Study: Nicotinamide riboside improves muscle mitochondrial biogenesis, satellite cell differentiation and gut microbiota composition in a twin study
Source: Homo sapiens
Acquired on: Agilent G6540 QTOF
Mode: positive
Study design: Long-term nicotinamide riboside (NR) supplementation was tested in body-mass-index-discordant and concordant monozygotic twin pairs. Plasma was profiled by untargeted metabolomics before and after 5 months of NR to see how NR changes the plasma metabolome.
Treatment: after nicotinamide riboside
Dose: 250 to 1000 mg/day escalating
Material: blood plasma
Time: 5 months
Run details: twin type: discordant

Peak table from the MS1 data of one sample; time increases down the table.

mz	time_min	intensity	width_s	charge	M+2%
131.162	0.33	6.5e2	10	-	-
364.307	0.33	5.3e2	15	-	-
472.375	0.33	4.9e2	11	-	-
200.165	0.33	4.8e2	9	-	-
212.177	0.33	3.7e2	6	-	-
171.148	0.34	5.6e2	10	-	-
228.229	0.34	5.1e2	7	-	-
210.160	0.34	4.9e2	11	-	-
484.406	0.34	4.6e2	18	-	-
143.154	0.34	4.4e2	7	-	-
313.329	0.35	6.1e2	18	-	-
347.316	0.35	5.8e2	12	-	-
382.332	0.35	5.4e2	6	-	-
92.933	0.35	4.9e2	9	-	-
110.060	0.35	4.5e2	4	-	-
244.263	0.35	4.1e2	10	-	-
164.143	0.35	4.0e2	6	-	-
272.231	0.36	6.9e2	6	-	-
585.478	0.36	5.5e2	20	-	-
182.985	0.36	4.3e2	6	-	-
172.133	0.36	4.1e2	11	-	-
346.130	0.37	6.8e2	4	-	-
251.156	0.37	6.1e2	10	-	-
169.132	0.37	4.7e2	6	-	-
235.131	0.37	4.4e2	11	-	-
226.182	0.38	1.3e3	6	-	-
337.141	0.38	7.5e2	6	-	-
218.077	0.38	6.2e2	11	-	-
266.222	0.39	6.2e2	9	-	-
356.079	0.39	5.7e2	6	-	-
466.371	0.39	4.3e2	6	-	-
454.372	0.40	5.2e2	14	-	-
255.207	0.40	5.0e2	12	-	-
156.138	0.40	4.1e2	15	-	-
918.753	0.42	1.8e3	2	-	-
946.782	0.42	1.8e3	2	-	-
868.738	0.42	1.5e3	2	-	-
347.224	0.43	2.1e3	2	-	-
529.426	0.43	1.8e3	4	-	-
948.797	0.43	1.6e3	2	-	-
